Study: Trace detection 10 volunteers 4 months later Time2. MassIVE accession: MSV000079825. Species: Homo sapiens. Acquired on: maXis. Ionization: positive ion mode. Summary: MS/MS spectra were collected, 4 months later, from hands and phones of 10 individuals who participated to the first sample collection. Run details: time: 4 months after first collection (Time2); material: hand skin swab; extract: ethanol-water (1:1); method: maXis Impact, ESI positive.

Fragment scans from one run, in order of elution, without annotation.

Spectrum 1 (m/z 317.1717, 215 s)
[107.0479 100] [133.0619 54] [147.0782 69] [149.0574 65] [166.9971 34] [187.0830 36] [221.0836 35] [225.0219 35] [245.1232 35] [251.1013 36] [256.1663 36] [272.0551 45] [281.1593 42] [300.2057 52]

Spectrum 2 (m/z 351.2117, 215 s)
[99.0583 12] [169.0843 13] [178.1385 13] [183.0705 13] [184.0871 12] [187.0612 13] [237.0794 14] [247.0870 13] [251.1140 12] [256.1058 14] [291.1595 12] [333.1861 12] [349.1962 29] [351.2137 100]

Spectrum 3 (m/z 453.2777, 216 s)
[102.0676 12] [124.0438 10] [155.0906 11] [199.0922 13] [237.1057 21] [317.1933 10] [343.1242 11] [349.1597 10] [357.1221 12] [365.2249 12] [368.2728 10] [433.2610 11] [451.2636 100] [453.2817 81]

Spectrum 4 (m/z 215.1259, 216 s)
[95.0830 52] [110.1021 34] [113.0536 30] [113.1023 40] [123.0818 36] [137.0979 36] [151.0754 100] [155.0707 29] [182.0217 30] [185.0604 40] [187.0502 36] [187.0975 30] [196.0541 35] [197.1174 64]

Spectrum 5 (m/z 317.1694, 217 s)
[107.0486 100] [187.1068 35] [191.0784 38] [209.0681 38] [211.0716 45] [251.0886 36] [281.1272 49] [281.1653 43] [282.1611 36] [286.0910 40] [292.1246 41] [296.1009 35] [299.0569 39] [317.1660 58]

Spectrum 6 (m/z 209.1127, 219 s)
[125.0925 10] [133.0993 41] [135.1170 34] [137.0961 22] [139.1169 10] [149.0607 11] [149.1330 17] [151.1100 16] [175.1472 13] [185.0607 10] [191.1423 13] [193.1574 12] [199.0757 11] [209.1149 100]

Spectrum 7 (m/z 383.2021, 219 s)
[123.0412 71] [133.0851 24] [155.1082 54] [179.1299 28] [232.0443 26] [241.1111 23] [267.1668 24] [283.1503 25] [303.1395 24] [355.0910 34] [374.1749 35] [381.1915 52] [381.2285 50] [383.2024 100]

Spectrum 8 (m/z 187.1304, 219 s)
[99.0604 62] [109.0996 66] [114.0230 72] [123.1188 63] [139.0042 56] [143.1028 60] [145.1047 59] [147.0630 84] [151.1127 60] [156.0665 63] [163.1127 87] [169.1234 100] [175.0892 63] [187.1309 89]

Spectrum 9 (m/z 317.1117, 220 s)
[107.0485 39] [152.9839 19] [158.9959 21] [167.0282 17] [177.0063 15] [185.0362 38] [216.0759 16] [229.0548 16] [231.0148 17] [249.0777 17] [251.0934 36] [260.1002 21] [291.0372 14] [317.1144 100]

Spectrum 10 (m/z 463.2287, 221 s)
[107.0494 100] [131.0461 41] [147.0789 32] [173.0601 38] [189.1277 40] [249.1458 29] [283.1694 63] [307.1686 31] [319.1678 33] [349.1801 43] [350.1862 28] [373.1879 60] [391.1929 42] [461.2364 50]

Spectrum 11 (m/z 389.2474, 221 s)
[147.1136 11] [224.1067 10] [227.1860 10] [253.0988 11] [298.1977 12] [310.1164 11] [313.1590 11] [357.1287 14] [359.1483 17] [373.1838 15] [375.1418 11] [387.1813 13] [387.2415 16] [389.2523 100]

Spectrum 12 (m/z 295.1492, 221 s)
[123.1192 17] [133.0483 26] [183.0986 18] [185.1149 18] [200.0879 20] [205.1219 31] [209.1117 17] [229.0466 18] [229.1008 17] [237.1118 18] [249.1060 43] [277.2128 21] [293.1794 25] [295.1528 100]

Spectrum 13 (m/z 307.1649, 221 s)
[107.0474 48] [131.0456 52] [140.0409 27] [159.0817 28] [168.1413 27] [195.1165 30] [213.1225 29] [218.1222 28] [221.1224 30] [222.0793 32] [255.0625 28] [283.1335 29] [305.1282 36] [307.1686 100]

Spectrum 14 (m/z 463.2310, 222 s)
[107.0475 100] [173.0568 43] [189.1161 29] [199.1235 30] [202.9953 34] [217.1040 29] [235.0992 30] [276.0785 30] [281.1555 29] [283.1714 45] [291.0309 29] [309.1429 35] [399.1715 29] [461.2524 43]

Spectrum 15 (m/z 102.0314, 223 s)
[79.0179 44] [82.0145 11] [84.9587 8] [88.0220 100] [88.0779 4] [88.8998 6] [91.0216 11] [91.9677 5] [92.0250 8] [95.0295 12] [97.0050 8] [97.0279 29] [100.0034 11] [100.0313 21]

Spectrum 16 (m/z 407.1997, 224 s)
[167.0651 72] [205.0845 40] [207.1475 38] [215.1172 63] [230.1078 48] [231.1203 38] [251.1228 100] [252.1262 51] [253.0815 40] [253.1373 41] [272.0913 38] [337.3865 49] [366.2402 43] [389.2010 39]

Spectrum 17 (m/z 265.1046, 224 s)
[94.0657 51] [125.0878 40] [145.0643 40] [173.0573 50] [189.0919 41] [190.0547 43] [201.1479 39] [205.0878 100] [206.0861 40] [221.0954 49] [238.0795 43] [248.0202 49] [260.0800 42] [265.1023 71]

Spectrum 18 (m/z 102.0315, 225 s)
[78.9809 17] [79.0162 99] [82.9981 6] [84.9599 36] [86.0242 32] [88.0218 100] [89.0200 37] [90.0161 32] [91.0273 28] [92.0842 20] [97.0253 95] [100.0333 58] [102.0317 31]

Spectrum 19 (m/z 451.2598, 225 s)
[111.0460 12] [139.0697 12] [160.0949 12] [215.1231 29] [368.2043 15] [378.2159 14] [405.1056 14] [411.1334 16] [417.2201 15] [428.2189 13] [433.2425 39] [449.1721 15] [449.2466 33] [451.2655 100]

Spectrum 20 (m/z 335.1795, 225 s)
[141.1097 7] [142.0925 7] [169.0532 7] [171.1167 8] [180.0802 8] [195.0718 7] [221.0954 7] [226.1178 7] [228.0804 8] [239.0939 7] [261.0985 8] [289.0882 9] [317.1049 8] [335.1812 100]

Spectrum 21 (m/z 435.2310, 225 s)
[99.0781 27] [123.0748 27] [198.0546 29] [289.1341 31] [292.1418 33] [293.1325 31] [295.1771 28] [326.0521 27] [331.1932 28] [387.6602 27] [419.2389 38] [433.1714 29] [433.2158 59] [435.2343 100]

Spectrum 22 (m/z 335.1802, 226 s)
[132.0858 11] [163.0727 8] [169.0974 9] [199.0812 10] [216.1119 8] [223.1333 8] [248.0423 10] [262.8414 9] [265.0725 8] [280.0841 9] [316.1419 9] [317.1107 8] [333.2259 9] [335.1828 100]

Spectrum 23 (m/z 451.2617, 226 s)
[123.0440 16] [125.0968 15] [131.0539 15] [163.0702 16] [215.1273 22] [227.1268 20] [243.1177 19] [251.1331 18] [335.1866 19] [372.1332 16] [409.1170 21] [420.1933 16] [449.2464 23] [451.2663 100]

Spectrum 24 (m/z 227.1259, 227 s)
[95.0470 11] [106.0717 9] [107.0517 10] [107.0845 10] [119.0835 9] [140.0455 9] [141.1310 10] [163.1119 49] [181.1170 11] [207.0932 9] [209.1183 40] [209.1514 11] [217.0569 11] [227.1261 100]

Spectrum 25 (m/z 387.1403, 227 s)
[123.0771 44] [179.0789 45] [263.0696 49] [265.0854 53] [305.0832 71] [306.0829 59] [319.0979 59] [337.1046 76] [351.1237 67] [354.2466 59] [357.1353 49] [369.1358 97] [385.2177 100] [387.1437 94]

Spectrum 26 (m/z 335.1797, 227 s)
[123.0793 9] [130.0533 9] [179.1015 9] [191.0621 10] [221.1103 9] [252.0927 12] [264.1530 9] [279.1588 15] [287.8546 10] [306.1091 10] [308.1181 10] [317.1689 10] [333.1638 13] [335.1833 100]

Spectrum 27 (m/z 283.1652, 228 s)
[107.0473 63] [109.0667 24] [109.0979 27] [133.0694 25] [207.1088 25] [211.0703 27] [212.0806 23] [226.0622 24] [236.0917 25] [241.1140 23] [242.1163 30] [261.0086 24] [275.1465 24] [283.1646 100]

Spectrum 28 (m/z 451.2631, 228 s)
[137.0424 11] [151.0697 10] [187.1001 12] [233.1186 14] [263.1318 12] [291.1648 12] [303.1773 18] [320.6911 12] [335.1406 15] [431.2312 16] [433.2508 14] [435.2558 13] [449.2569 66] [451.2649 100]

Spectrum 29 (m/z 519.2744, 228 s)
[158.0367 7] [161.0634 8] [199.1485 6] [293.1216 7] [297.1809 6] [318.1939 7] [344.2388 8] [395.1096 7] [396.0874 7] [413.1972 7] [485.2587 7] [517.2646 10] [517.3697 8] [519.2780 100]

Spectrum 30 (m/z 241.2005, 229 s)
[95.0469 10] [111.1152 10] [123.0815 13] [123.1141 18] [125.0980 10] [140.1397 15] [149.0194 10] [195.1107 10] [201.0404 10] [207.1332 9] [214.0472 9] [224.1660 9] [226.0921 9] [241.2007 100]

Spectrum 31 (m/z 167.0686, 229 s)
[98.9870 30] [122.0371 35] [124.0527 26] [125.9860 100] [131.0675 25] [139.0017 26] [139.0361 89] [144.0006 42] [145.0645 35] [148.1194 32] [156.0634 31] [157.0156 28] [165.0712 25] [167.0687 95]

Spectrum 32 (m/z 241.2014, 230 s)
[99.0455 7] [107.0949 7] [123.1164 21] [125.0969 7] [149.0997 6] [160.0674 6] [183.1245 6] [191.1035 6] [209.0454 6] [211.0631 7] [216.0612 7] [221.0069 6] [230.0748 7] [241.2015 100]

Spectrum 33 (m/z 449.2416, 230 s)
[80.0494 29] [102.0680 36] [227.1280 38] [245.1439 97] [263.0577 30] [277.1415 35] [287.1447 33] [370.0652 30] [429.2185 31] [431.2227 36] [433.2492 40] [447.2219 40] [447.2578 54] [449.2466 100]

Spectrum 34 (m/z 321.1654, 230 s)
[147.1232 25] [202.1115 28] [206.0235 22] [211.0691 21] [227.1319 23] [238.1012 23] [249.0779 26] [255.1260 23] [283.1167 21] [301.0742 22] [319.1557 34] [319.1629 22] [319.1767 49] [321.1695 100]

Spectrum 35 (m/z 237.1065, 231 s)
[109.0648 12] [110.0125 13] [116.0702 12] [122.0746 12] [139.1426 12] [142.0618 11] [163.0755 14] [166.0573 12] [173.0882 12] [183.0599 11] [195.0609 13] [195.0974 69] [201.0800 15] [237.1082 100]

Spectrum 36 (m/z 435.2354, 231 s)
[121.0433 13] [140.0409 12] [263.0706 16] [263.1218 12] [265.1427 25] [299.1434 19] [314.1175 13] [325.1546 14] [333.1656 20] [347.6631 12] [354.1239 18] [433.2203 20] [433.2478 23] [435.2356 100]

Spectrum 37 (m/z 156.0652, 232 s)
[85.0304 76] [92.9668 94] [95.0844 81] [96.0879 100] [109.0626 75] [109.0978 97] [115.9654 90] [119.0892 78] [131.9784 89] [139.0699 74] [139.9985 79] [144.0471 85] [154.0590 86] [154.1035 78]

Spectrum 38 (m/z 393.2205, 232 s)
[95.0878 23] [123.0463 22] [136.0703 22] [170.1031 21] [172.0920 22] [215.1320 25] [239.1619 25] [245.1391 24] [277.1045 21] [321.1620 24] [335.1752 24] [377.1780 24] [391.2036 58] [393.2215 100]

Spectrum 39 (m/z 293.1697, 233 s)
[97.0619 24] [109.0584 19] [115.9672 22] [145.0439 22] [251.0510 19] [257.0783 20] [268.1042 24] [270.0631 24] [271.2353 21] [275.1747 21] [277.1838 19] [280.1307 20] [291.2038 19] [293.1731 100]

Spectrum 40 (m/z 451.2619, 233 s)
[102.0620 35] [103.0395 29] [163.0168 29] [192.1172 28] [196.0990 27] [207.1046 33] [237.1049 35] [249.1877 29] [277.1275 38] [309.1740 28] [354.2061 29] [413.2160 44] [433.2519 37] [449.2474 100]

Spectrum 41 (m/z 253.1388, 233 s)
[85.1019 37] [93.0935 39] [159.1194 43] [161.0988 40] [164.0756 51] [180.1365 40] [183.0275 37] [206.1240 35] [212.1067 39] [215.0355 52] [217.1625 39] [229.9872 39] [245.1358 38] [253.1409 100]

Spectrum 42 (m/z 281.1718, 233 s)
[113.0665 100] [151.0715 79] [158.9914 74] [164.1062 70] [188.0153 96] [213.0439 73] [227.1468 81] [228.1046 71] [229.0374 75] [229.1519 89] [249.1029 96] [254.1858 81] [268.1140 97] [270.1252 80]

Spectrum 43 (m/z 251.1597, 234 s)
[159.0668 6] [163.0448 6] [166.0624 7] [169.1267 6] [174.1423 6] [198.8483 6] [209.1059 6] [209.1605 7] [221.0453 6] [227.1109 7] [231.0993 7] [235.1408 6] [240.1077 6] [251.1607 100]

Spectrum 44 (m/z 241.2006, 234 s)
[82.0273 7] [123.1169 9] [123.1324 8] [124.1159 8] [125.0969 7] [127.1128 7] [149.1507 9] [206.0778 9] [210.0740 8] [212.1127 8] [222.0822 7] [225.1460 12] [235.0401 7] [241.2017 100]

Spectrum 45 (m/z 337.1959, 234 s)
[109.1063 13] [120.0806 14] [131.0038 14] [157.0825 15] [166.0829 13] [167.0307 13] [238.0428 14] [296.7113 17] [302.1768 16] [319.1208 13] [320.1889 14] [321.1512 15] [335.1825 75] [337.1974 100]

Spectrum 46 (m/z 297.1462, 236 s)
[99.0794 37] [136.0447 25] [150.0636 28] [205.1360 24] [209.1030 28] [223.0829 24] [237.0871 100] [239.2402 23] [245.1390 23] [251.1817 24] [261.1181 33] [267.1407 27] [279.1370 38] [297.1481 70]

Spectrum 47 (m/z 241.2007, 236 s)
[123.1154 32] [140.1413 23] [195.0983 30] [208.0883 27] [210.1086 22] [212.0778 21] [219.0437 23] [219.0861 23] [222.1208 24] [223.0947 21] [223.1408 22] [229.1068 22] [231.0906 22] [241.2032 100]

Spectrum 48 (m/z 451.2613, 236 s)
[209.1187 12] [223.0977 12] [225.1062 12] [233.0823 12] [251.1632 29] [297.1983 12] [349.1938 12] [413.2025 14] [415.2594 13] [431.2239 20] [441.8010 12] [444.0251 12] [449.2488 22] [451.2635 100]

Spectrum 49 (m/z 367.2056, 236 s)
[149.1004 14] [161.1393 15] [167.0745 15] [177.0539 15] [267.1544 15] [275.2357 19] [301.0984 17] [306.1755 16] [351.2460 15] [352.2389 17] [365.1319 18] [365.1940 28] [365.2270 16] [367.2074 100]

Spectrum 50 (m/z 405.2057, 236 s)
[124.0506 28] [124.0772 28] [148.0444 31] [158.0919 28] [213.1081 100] [217.1075 33] [231.1217 85] [232.1201 29] [235.1225 30] [239.0326 28] [243.1172 35] [263.1320 38] [318.0948 30] [387.1998 96]

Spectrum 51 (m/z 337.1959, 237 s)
[121.0652 4] [123.0529 4] [193.0896 4] [241.1142 4] [261.1825 4] [269.1451 4] [273.1563 5] [288.1284 4] [288.2095 4] [315.0920 4] [319.1882 6] [335.1815 10] [335.2202 6] [337.1980 100]

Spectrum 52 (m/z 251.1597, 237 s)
[99.0386 7] [105.9160 7] [109.0211 7] [115.9566 6] [123.0794 6] [145.9644 6] [155.0364 7] [169.1232 9] [187.1490 7] [192.9348 6] [203.8923 7] [227.1050 7] [229.0978 7] [251.1618 100]

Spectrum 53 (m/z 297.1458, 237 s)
[107.0847 28] [111.9561 28] [144.9898 31] [169.1201 57] [193.1505 32] [211.0723 43] [219.0749 44] [237.0909 39] [239.2395 28] [246.1310 27] [278.1159 28] [279.1306 31] [295.1496 31] [297.1451 100]

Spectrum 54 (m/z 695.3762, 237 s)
[135.0785 4] [172.9914 4] [173.1039 4] [213.1167 5] [239.1497 5] [283.0699 5] [293.1397 5] [295.1502 5] [301.1054 5] [353.1884 5] [586.5519 6] [693.0884 5] [693.4028 5] [695.3834 100]

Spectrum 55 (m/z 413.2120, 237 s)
[125.0969 12] [183.1031 13] [187.0724 13] [197.0726 12] [211.0923 12] [253.1039 18] [296.1529 13] [311.2179 13] [393.1898 12] [401.1502 12] [408.0959 12] [411.2034 18] [411.2383 23] [413.2155 100]

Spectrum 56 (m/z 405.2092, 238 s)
[123.0805 24] [125.0968 22] [139.0676 27] [143.0712 24] [157.0808 37] [171.0973 24] [213.1079 49] [217.1058 26] [227.1254 30] [231.1232 19] [309.0798 21] [369.2005 27] [387.1986 100] [388.2122 25]

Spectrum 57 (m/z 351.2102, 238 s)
[123.0397 17] [126.0917 18] [145.1097 20] [155.1082 18] [159.1120 17] [184.0739 19] [209.1894 17] [236.1001 17] [252.1404 18] [266.0749 18] [308.6811 18] [349.1610 28] [349.2003 88] [351.2101 100]

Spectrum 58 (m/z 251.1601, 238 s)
[118.0124 9] [151.1125 11] [153.0948 8] [157.0902 8] [169.1313 8] [172.1235 9] [189.1033 9] [204.0175 8] [221.0811 9] [228.0990 9] [228.2222 8] [233.1521 12] [241.1700 8] [251.1631 100]

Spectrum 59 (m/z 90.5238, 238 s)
[79.0202 45] [88.0053 24] [88.0233 100]

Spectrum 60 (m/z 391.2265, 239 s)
[171.0996 37] [189.1052 32] [203.1258 47] [217.1385 54] [227.1205 28] [231.1260 47] [245.1341 35] [262.1138 53] [321.0981 35] [355.2111 37] [373.2214 100] [374.2167 36] [375.2178 28] [389.1896 40]

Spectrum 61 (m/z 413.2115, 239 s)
[75.0618 11] [87.0445 9] [98.9734 9] [101.0593 10] [166.0190 8] [223.0772 8] [267.1182 8] [275.1184 9] [307.1656 14] [337.2008 12] [395.1959 10] [397.2258 9] [411.2339 10] [413.2144 100]

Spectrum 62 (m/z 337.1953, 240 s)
[97.0660 8] [123.0795 5] [125.0570 10] [143.0672 4] [203.0947 5] [239.1160 5] [243.1150 5] [246.1562 4] [260.1770 6] [272.1674 5] [319.1865 9] [327.6828 6] [335.1826 10] [337.1988 100]

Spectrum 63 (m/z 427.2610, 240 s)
[123.0818 9] [149.0561 9] [153.0997 9] [167.1107 9] [175.1286 14] [182.0866 9] [208.0800 9] [227.1183 14] [269.0669 10] [285.1332 8] [378.1317 9] [401.1266 9] [425.2200 29] [427.2643 100]

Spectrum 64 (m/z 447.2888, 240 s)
[158.0871 14] [160.1255 13] [215.1146 14] [225.1210 15] [295.1436 14] [338.1481 14] [353.1700 26] [393.2652 21] [408.0038 15] [425.2474 17] [427.2279 15] [433.8808 14] [445.2520 16] [447.2935 100]

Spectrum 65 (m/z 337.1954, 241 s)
[109.1022 5] [139.1122 5] [178.0618 5] [212.0779 6] [212.1967 6] [213.2131 6] [228.1650 6] [234.1227 5] [237.1104 6] [274.0650 6] [317.7082 6] [328.1691 7] [335.1885 10] [337.1974 100]

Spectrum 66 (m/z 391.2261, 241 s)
[121.1068 56] [125.0955 71] [204.0970 49] [213.1095 100] [214.0854 53] [221.1254 47] [227.1237 65] [231.1196 51] [355.2180 53] [355.2234 84] [356.2162 54] [373.2231 48] [374.2291 50] [389.1861 65]

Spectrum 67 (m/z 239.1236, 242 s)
[105.0324 21] [109.1031 19] [123.1170 18] [153.1218 18] [163.0740 52] [166.0907 19] [186.0612 27] [198.0857 20] [209.0932 21] [209.1520 27] [221.1185 31] [221.1727 21] [222.1565 24] [239.1217 100]

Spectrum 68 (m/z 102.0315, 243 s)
[78.9969 11] [79.0169 80] [80.9959 12] [83.0888 12] [87.9865 9] [88.0222 100] [91.0151 6] [97.0272 52] [100.0333 11]

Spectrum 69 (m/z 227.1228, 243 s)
[101.0571 42] [120.0185 40] [130.9992 41] [135.0853 47] [139.1121 41] [143.9659 41] [145.1000 37] [161.0559 41] [182.0863 40] [184.9794 40] [193.1642 37] [209.1527 70] [217.1039 49] [227.1250 100]

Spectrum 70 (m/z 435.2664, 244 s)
[89.0613 9] [155.1131 9] [189.1194 12] [215.1273 11] [247.0778 12] [259.1150 11] [282.1730 12] [301.1569 10] [329.0708 10] [340.3432 10] [417.2611 16] [427.2536 13] [433.2405 16] [435.2665 100]

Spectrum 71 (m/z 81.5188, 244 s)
[79.0165 100]

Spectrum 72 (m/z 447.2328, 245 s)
[99.0801 29] [121.0687 28] [129.0566 23] [188.1067 24] [223.0322 23] [227.0988 25] [243.1301 41] [261.1070 37] [335.1896 28] [391.2031 25] [435.1993 27] [437.8522 24] [445.2818 49] [447.2377 100]

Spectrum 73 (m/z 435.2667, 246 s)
[89.0613 8] [139.0745 7] [186.1099 9] [223.0679 8] [261.1067 10] [286.1082 8] [323.8459 8] [335.1787 8] [377.1815 8] [397.1657 7] [405.0738 9] [433.2151 12] [433.2506 9] [435.2706 100]

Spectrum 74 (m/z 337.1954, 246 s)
[87.0444 21] [149.0899 20] [169.0792 20] [199.0307 23] [206.0520 20] [227.1588 23] [228.0716 26] [246.0622 21] [259.1022 24] [269.1155 24] [279.1057 23] [319.1840 26] [329.6704 25] [337.1978 100]

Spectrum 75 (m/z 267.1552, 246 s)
[81.0711 18] [148.1219 18] [191.0567 18] [209.0741 19] [213.0410 17] [218.0345 17] [223.0976 20] [226.0234 18] [234.1042 24] [237.1186 21] [249.1469 21] [251.1636 19] [254.0589 19] [267.1569 100]

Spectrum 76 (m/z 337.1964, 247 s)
[185.1364 10] [209.1231 12] [211.1397 10] [217.1332 11] [235.1438 13] [249.1437 16] [280.1407 10] [300.0666 10] [319.1558 13] [319.1843 19] [320.2012 13] [335.1678 15] [335.2625 14] [337.1979 100]

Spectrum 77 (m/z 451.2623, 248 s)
[171.0646 11] [209.0812 17] [227.1286 17] [243.1764 11] [251.1211 20] [253.0762 10] [253.1079 12] [309.1651 22] [335.1808 17] [357.1824 10] [408.0872 10] [449.2092 12] [449.2537 42] [451.2640 100]

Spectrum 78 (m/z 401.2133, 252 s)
[97.1017 23] [109.1000 26] [157.0894 21] [158.0839 20] [185.1175 20] [190.1005 21] [249.0840 19] [266.0941 20] [281.1109 22] [285.1617 23] [356.1153 20] [361.2036 28] [380.1501 23] [401.2169 100]

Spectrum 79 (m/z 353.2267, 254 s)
[107.0845 6] [109.0666 7] [159.1118 6] [196.1044 5] [197.0755 6] [221.1033 6] [222.0700 5] [225.0458 7] [242.0821 5] [312.7219 5] [329.1210 5] [351.1852 10] [351.2123 8] [353.2297 100]

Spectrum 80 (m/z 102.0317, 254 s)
[79.0161 86] [82.0182 9] [88.0224 100] [88.9861 4] [89.0368 12] [89.1101 11] [91.0196 13] [97.0269 32] [98.1156 4] [99.0246 16] [100.0313 11] [102.0286 13]

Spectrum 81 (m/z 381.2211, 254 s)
[119.0826 21] [221.1516 24] [265.1404 27] [283.1230 22] [337.9240 27] [351.2045 22] [365.2261 35] [371.1851 23] [379.1735 22] [379.2180 38] [379.2289 34] [379.2456 26] [379.2567 70] [381.2237 100]

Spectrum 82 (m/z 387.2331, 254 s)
[125.0935 44] [161.0588 31] [167.0691 33] [171.1003 41] [184.1113 33] [227.1231 54] [249.1529 32] [252.1399 32] [260.0800 33] [288.1245 32] [333.2500 45] [368.2309 34] [384.7151 32] [387.2335 100]

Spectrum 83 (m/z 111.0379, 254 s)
[77.9952 46] [79.0161 100] [86.9979 13] [88.0226 44] [96.8933 16] [97.0078 50] [97.0265 68] [98.0033 61] [98.0861 15] [98.9553 21] [100.0094 39]

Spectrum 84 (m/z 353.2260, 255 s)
[107.0826 13] [135.0808 14] [135.1155 17] [159.1195 15] [163.0702 12] [183.0734 12] [200.0682 13] [202.1058 13] [237.1931 14] [243.1736 13] [261.1438 12] [335.2335 12] [351.2088 24] [353.2292 100]

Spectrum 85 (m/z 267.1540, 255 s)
[81.0712 24] [95.0839 19] [99.0406 20] [107.0785 22] [123.0750 22] [139.0746 20] [163.0321 21] [165.1242 22] [171.0727 20] [172.9939 24] [173.1301 28] [185.0959 26] [249.1526 21] [267.1545 100]

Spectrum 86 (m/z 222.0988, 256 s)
[111.1174 26] [159.1274 37] [179.0643 30] [180.9522 24] [181.0459 35] [194.0865 26] [195.0692 34] [200.1104 29] [200.9898 28] [207.0847 35] [208.1056 30] [213.0963 39] [213.1632 29] [222.0964 100]

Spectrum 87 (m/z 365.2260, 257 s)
[149.0243 46] [151.0721 42] [153.0182 40] [167.0646 100] [193.0867 79] [200.1019 40] [225.1147 42] [231.1688 46] [232.1048 40] [263.1254 38] [289.0749 44] [292.1147 38] [336.1340 43] [363.2070 63]

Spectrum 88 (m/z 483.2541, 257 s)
[96.0489 54] [127.0387 52] [155.0982 49] [199.1289 49] [249.1092 60] [275.1663 57] [355.2595 51] [356.0927 49] [440.1833 57] [466.5557 49] [476.7344 57] [481.2540 93] [481.2668 100] [483.2531 88]

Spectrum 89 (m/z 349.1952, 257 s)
[152.0645 20] [159.1019 18] [246.0653 22] [273.1134 19] [293.2169 41] [294.1353 24] [294.2158 21] [304.1241 22] [321.1653 18] [331.1971 20] [332.6765 25] [333.1595 18] [341.1258 25] [349.1949 100]

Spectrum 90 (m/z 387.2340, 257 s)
[121.1008 100] [163.0676 45] [171.1142 47] [195.0941 89] [238.1257 47] [243.0990 45] [244.0682 45] [257.1326 53] [258.0493 48] [288.1485 49] [293.1429 53] [304.1311 47] [317.6653 54] [359.1375 45]

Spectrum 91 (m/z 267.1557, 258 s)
[95.0818 17] [112.9902 25] [145.1022 16] [173.1438 18] [208.0765 20] [225.1407 40] [230.1258 16] [230.1651 16] [231.1353 15] [237.0916 15] [249.1561 16] [249.1906 17] [264.0945 16] [267.1570 100]
